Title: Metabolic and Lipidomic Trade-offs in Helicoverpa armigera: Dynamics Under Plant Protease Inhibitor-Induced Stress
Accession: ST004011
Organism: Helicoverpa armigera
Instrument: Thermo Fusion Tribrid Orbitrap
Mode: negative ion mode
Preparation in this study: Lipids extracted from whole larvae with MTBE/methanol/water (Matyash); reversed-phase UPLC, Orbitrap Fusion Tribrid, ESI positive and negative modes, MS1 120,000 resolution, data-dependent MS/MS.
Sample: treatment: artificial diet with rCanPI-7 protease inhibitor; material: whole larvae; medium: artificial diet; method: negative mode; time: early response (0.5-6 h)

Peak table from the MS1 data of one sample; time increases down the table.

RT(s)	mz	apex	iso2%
565	1129.4674	3.6e4	-
565	563.4315	2.6e4	-
565	983.4657	1.4e4	-
565	791.4775	1.4e4	-
565	411.3840	1.3e4	-
565	701.4981	1.3e4	-
565	915.4781	1.2e4	-
565	1051.4513	1.0e4	-
567	549.2195	9.2e4	12
567	677.4994	8.3e4	-
567	705.5186	6.0e4	-
567	473.3633	4.4e4	-
567	667.4702	3.7e4	26
567	693.4498	2.8e4	-
567	581.4785	2.8e4	-
567	647.4770	2.3e4	-
567	445.3896	1.9e4	-
567	980.5448	1.8e4	-
567	379.2683	1.6e4	-
567	694.4885	1.5e4	-
567	837.3888	1.3e4	-
567	1051.3793	1.2e4	-
567	886.5429	1.1e4	-
569	779.4308	8.7e4	-
569	611.4442	5.4e4	29
569	847.4176	4.3e4	-
569	853.4934	4.0e4	-
569	915.4039	2.4e4	-
569	989.4680	2.1e4	-
569	828.5763	1.4e4	-
569	696.4611	1.4e4	-
569	545.4208	1.3e4	-
569	803.5162	1.1e4	-
569	638.4629	1.1e4	-
571	707.5581	7.8e4	12
571	785.5060	6.9e4	-
571	735.5291	6.1e4	-
571	685.4816	5.3e4	-
571	809.4879	3.4e4	-
571	712.5003	2.8e4	-
571	752.4480	2.2e4	-
571	633.4260	1.8e4	-
571	701.4126	1.5e4	-
571	735.4508	1.4e4	-
571	1057.4554	1.4e4	-
571	710.5358	1.3e4	-
571	687.4791	1.2e4	-
571	623.4997	1.1e4	-
571	707.4905	1.1e4	-
571	775.5465	1.1e4	-
571	888.4223	1.0e4	-
573	659.5003	7.3e4	-
573	796.5129	4.6e4	-
573	756.4822	2.6e4	-
573	806.4980	2.0e4	-
573	983.3916	2.0e4	-
573	769.4011	1.5e4	-
573	575.4943	1.4e4	-
573	820.4357	1.2e4	-
573	947.3957	1.2e4	-
573	727.4876	1.1e4	-
573	650.5199	9.8e3	-
574	811.4741	6.0e4	-
574	837.4895	5.0e4	-
574	905.4770	3.2e4	-
574	879.4616	2.7e4	-
574	1135.7072	2.6e4	-
574	947.4490	2.4e4	-
574	552.4622	2.3e4	-
574	850.4846	2.2e4	-
574	1015.4361	1.7e4	-
574	491.2961	1.2e4	-
574	643.5308	1.1e4	-
574	1109.4383	9.7e3	-
576	381.3370	5.4e4	-
576	423.3089	3.4e4	-
576	762.5654	2.3e4	-
576	840.4999	2.2e4	-
576	665.4546	2.1e4	-
576	973.4637	1.9e4	-
576	1133.6924	1.8e4	-
576	692.4736	1.4e4	-
576	819.5023	1.4e4	-
576	642.5313	1.2e4	-
578	557.4572	7.4e4	-
578	766.5022	4.6e4	-
578	617.4402	2.1e4	-
578	649.5163	2.0e4	-
578	719.4735	1.5e4	-
578	787.4616	1.4e4	-
578	789.4604	1.4e4	-
578	740.4871	1.4e4	-
578	908.4878	1.1e4	-
578	581.3836	9.4e3	-
580	797.4905	7.3e4	-
580	521.4207	6.0e4	-
580	865.4777	5.6e4	-
580	745.4916	4.7e4	-
580	537.4521	4.3e4	-
580	933.4651	3.4e4	-
580	747.5288	2.5e4	-
580	697.4927	1.9e4	-
580	1001.4521	1.8e4	-
580	802.5601	1.4e4	-
580	299.0984	1.4e4	-
580	1069.4399	1.4e4	-
580	405.3371	1.2e4	-
580	855.4493	1.0e4	-
580	685.4275	9.5e3	-
580	593.4425	9.3e3	-
580	345.1039	9.2e3	-
580	976.4751	9.2e3	-
582	891.4937	9.4e4	16
582	780.5179	7.1e4	-
582	551.3739	6.9e4	-
582	959.4806	5.0e4	-
582	778.4635	3.7e4	-
582	1027.4682	3.7e4	-
582	828.4802	3.1e4	-
582	1095.4550	3.0e4	-
582	813.4783	2.9e4	-
582	846.4510	2.4e4	-
582	663.4813	2.2e4	-
582	868.5354	2.1e4	-
582	1163.4427	1.9e4	-
582	896.4669	1.7e4	-
582	881.4667	1.6e4	-
582	914.4381	1.5e4	-
582	1017.4400	1.4e4	-
582	949.4528	1.3e4	-
582	731.4694	1.2e4	-
584	446.3762	8.6e4	-
584	866.5159	7.6e4	-
584	547.4365	5.7e4	-
584	934.5032	4.1e4	-
584	916.5316	3.7e4	-
584	807.5030	3.1e4	-
584	625.4237	2.7e4	-
584	984.5188	2.2e4	-
584	651.3542	2.2e4	-
584	731.4871	1.9e4	-
584	1002.4902	1.9e4	-
584	821.4059	1.1e4	-
584	405.2026	1.1e4	-
584	982.4249	9.3e3	-
585	845.5179	7.5e4	13
585	563.4679	3.6e4	-
585	723.5085	3.3e4	-
585	743.5329	2.9e4	-
585	635.4524	2.8e4	-
585	519.4052	2.4e4	-
585	709.4275	2.3e4	-
585	760.5126	2.0e4	-
585	621.5096	1.9e4	-
585	788.5008	1.1e4	-
585	493.3895	1.1e4	-
585	733.5740	1.0e4	-
585	701.4985	1.0e4	-
587	794.4506	8.9e4	23
587	699.4687	7.9e4	-
587	862.4379	5.9e4	36
587	1076.4282	5.8e4	-
587	930.4255	4.2e4	-
587	767.4566	3.0e4	-
587	1144.4159	3.0e4	-
587	835.4434	2.4e4	-
587	673.5266	1.5e4	-
587	866.4500	1.4e4	-
587	934.4361	1.3e4	-
587	889.4559	1.0e4	-
587	888.4410	9.7e3	-
589	699.5420	5.6e4	-
589	641.4398	4.6e4	-
589	526.4469	3.7e4	-
589	609.4285	2.5e4	28
589	311.2953	1.5e4	-
589	820.4540	1.5e4	-
591	736.4629	5.0e4	-
591	918.5353	1.2e4	-
593	643.4821	3.6e4	-
594	895.5404	3.4e4	-
594	825.5006	2.8e4	-
594	206.1359	1.8e4	-
594	732.5225	1.5e4	-
594	726.5612	1.4e4	-
594	597.5108	1.2e4	-
594	622.5138	1.2e4	-
594	976.4929	1.1e4	-
596	568.4575	2.8e4	-
596	908.5055	1.2e4	-
598	824.5918	4.2e4	-
598	842.4251	3.0e4	-
598	709.5052	2.6e4	-
598	725.5572	1.7e4	-
600	709.4815	8.3e4	-
600	638.5194	3.8e4	-
600	828.5550	3.6e4	-
600	660.4611	2.4e4	-
600	535.4367	2.0e4	-
600	1022.4893	1.0e4	-
600	1090.4766	9.4e3	-
601	855.5086	7.2e4	-
601	1096.4937	6.7e4	19
601	882.5030	6.2e4	31
601	950.4904	3.7e4	31
601	1018.4788	2.2e4	-
601	1086.4658	1.2e4	-
601	954.5018	1.1e4	-
601	809.4676	1.1e4	-
601	925.5077	9.6e3	-
601	722.4977	9.1e3	-
603	902.5091	6.2e4	-
603	1164.4809	3.1e4	-
603	653.4999	2.4e4	-
603	741.4802	2.2e4	-
603	777.4929	1.6e4	-
603	991.4835	1.5e4	-
603	661.4932	1.5e4	-
603	652.4556	1.1e4	-
605	724.4923	8.9e4	12
605	695.4657	7.9e4	-
605	749.5445	4.0e4	-
605	969.4931	3.9e4	15
605	951.5214	3.2e4	-
605	820.5718	3.2e4	-
605	1189.7552	2.5e4	-
605	669.4505	2.3e4	-
605	1037.4808	2.0e4	-
605	944.5497	1.7e4	-
605	689.4777	1.6e4	-
605	1019.5088	1.4e4	-
605	1154.4522	1.0e4	-
607	881.4775	8.1e4	14
607	679.5154	5.5e4	-
607	754.4640	4.8e4	-
607	1191.7701	4.0e4	32
607	846.5868	3.6e4	-
607	949.4645	3.4e4	-
607	687.4438	3.1e4	-
607	675.5318	3.0e4	-
607	766.4642	2.2e4	-
607	1017.4518	2.1e4	-
607	803.4613	1.6e4	-
607	669.4864	1.6e4	-
607	900.5606	1.5e4	-
607	755.4307	1.5e4	-
607	792.4797	1.5e4	-
607	965.5077	1.5e4	-
607	821.5196	1.1e4	-
608	829.5321	7.8e4	12
608	633.4984	6.8e4	-
608	577.4569	3.4e4	-
608	757.5358	2.9e4	-
608	716.5258	2.7e4	-
608	587.4448	2.4e4	-
608	889.5295	2.3e4	-
608	731.5192	2.2e4	-
608	597.3828	2.0e4	-
608	822.4521	1.8e4	-
608	751.5155	1.4e4	-
608	985.4795	1.2e4	-
608	763.4530	1.0e4	-
608	341.1454	9.8e3	-
608	764.5539	9.7e3	-
608	871.4487	9.2e3	-
610	995.5089	8.0e4	21
610	742.5030	5.0e4	-
610	781.4463	4.6e4	-
610	844.5354	2.8e4	-
610	528.4635	2.1e4	-
610	849.4342	2.1e4	-
610	917.4931	1.8e4	-
610	811.5132	1.7e4	-
610	561.4523	1.5e4	-
610	437.3247	1.3e4	-
610	703.4301	1.3e4	-
610	616.4604	1.1e4	-
610	1085.4388	9.9e3	-
610	819.5036	9.5e3	-
612	742.5391	8.5e4	-
612	756.5186	7.2e4	-
612	1063.4962	5.0e4	16
612	880.5323	2.8e4	-
612	577.5112	2.5e4	-
612	635.4421	2.4e4	-
612	1131.4840	2.4e4	-
612	886.5515	1.8e4	-
612	827.5305	1.7e4	-
612	667.4708	1.6e4	-
612	859.5832	1.5e4	-
612	694.4898	1.3e4	-
612	907.4929	1.2e4	-
612	826.4871	1.1e4	-
612	598.5046	1.1e4	-
612	577.5187	1.1e4	-
614	870.5501	5.4e4	14
614	768.5189	4.4e4	-
614	852.5013	4.2e4	-
614	520.9102	3.5e4	-
614	839.5055	3.3e4	-
614	854.5174	3.1e4	-
614	897.5197	3.0e4	-
614	948.5195	1.4e4	-
614	374.9063	1.4e4	-
614	442.8939	1.3e4	-
614	917.4212	1.0e4	-
614	894.5142	9.8e3	-
614	753.5184	9.3e3	-
616	910.5040	8.6e4	12
616	316.9476	8.2e4	-
616	645.4525	7.8e4	-
616	384.9351	7.1e4	-
616	452.9226	5.5e4	-
616	720.4984	5.0e4	-
616	248.9603	4.3e4	-
616	978.4910	4.2e4	-
616	840.5395	2.8e4	-
616	635.4234	2.7e4	-
616	525.4529	2.6e4	-
616	1046.4781	2.4e4	-
616	764.5003	2.3e4	-
616	588.8977	2.0e4	-
616	832.4873	1.7e4	-
616	554.4773	1.4e4	-
616	539.4680	1.2e4	-
616	510.8809	1.1e4	-
616	1199.4712	9.8e3	-
617	782.5343	7.4e4	-
617	808.5145	4.2e4	-
617	614.5002	2.9e4	-
617	915.5220	2.4e4	-
617	774.4875	9.7e3	-
619	848.4677	9.5e4	-
619	570.4745	9.4e4	-
619	942.4706	8.7e4	-
619	553.4670	5.6e4	-
619	540.4635	5.2e4	-
619	725.4850	5.0e4	-
619	614.4641	4.6e4	-
619	916.4550	4.0e4	-
619	722.5141	3.9e4	-
619	542.4349	3.5e4	-
619	1010.4582	3.1e4	-
619	582.4741	2.6e4	-
619	395.3531	2.5e4	-
619	681.5331	2.1e4	-
619	793.4739	1.9e4	-
619	473.4215	1.3e4	-
619	617.4402	1.2e4	-
619	559.4739	1.2e4	-
619	787.5629	1.0e4	-
619	603.5007	9.5e3	-
623	822.4731	2.9e4	-
623	611.4454	2.0e4	-
623	801.5081	1.9e4	-
623	868.4697	1.7e4	-
623	585.4305	1.3e4	-
626	712.5319	4.7e4	-
626	738.4524	3.6e4	-
626	738.4412	2.1e4	-
626	712.5419	1.8e4	-
626	876.5766	1.5e4	-
626	743.5499	1.4e4	-
628	818.5336	9.2e4	-
628	850.5609	8.7e4	-
628	766.5410	6.5e4	-
628	712.4528	4.2e4	-
628	820.5390	2.8e4	-
628	206.8929	2.1e4	-
628	898.5621	1.7e4	-
630	565.4849	4.3e4	-
630	826.4821	4.2e4	18
630	206.8899	4.1e4	-
630	687.5103	2.7e4	-
630	833.6471	1.6e4	-
630	790.5997	1.3e4	-
630	957.5236	1.1e4	-
632	827.4894	3.6e4	-
632	206.6443	3.3e4	-
632	910.5229	3.0e4	-
632	685.4843	2.8e4	-
632	742.5477	1.8e4	-
632	759.5182	1.8e4	-
632	856.5723	1.7e4	-
632	555.4919	1.5e4	-
632	827.4490	1.4e4	-
632	598.4785	1.4e4	-
632	207.1400	1.4e4	-
632	762.5297	1.2e4	-
632	873.5488	1.2e4	-
632	906.6151	1.0e4	-
632	744.5497	9.8e3	-
632	791.5197	9.1e3	-
633	206.7672	5.2e4	-
635	206.6416	6.2e4	-
635	870.5907	1.1e4	-
635	826.4180	1.1e4	-
635	720.5414	1.0e4	-
637	671.4672	5.2e4	-
637	760.5604	4.1e4	-
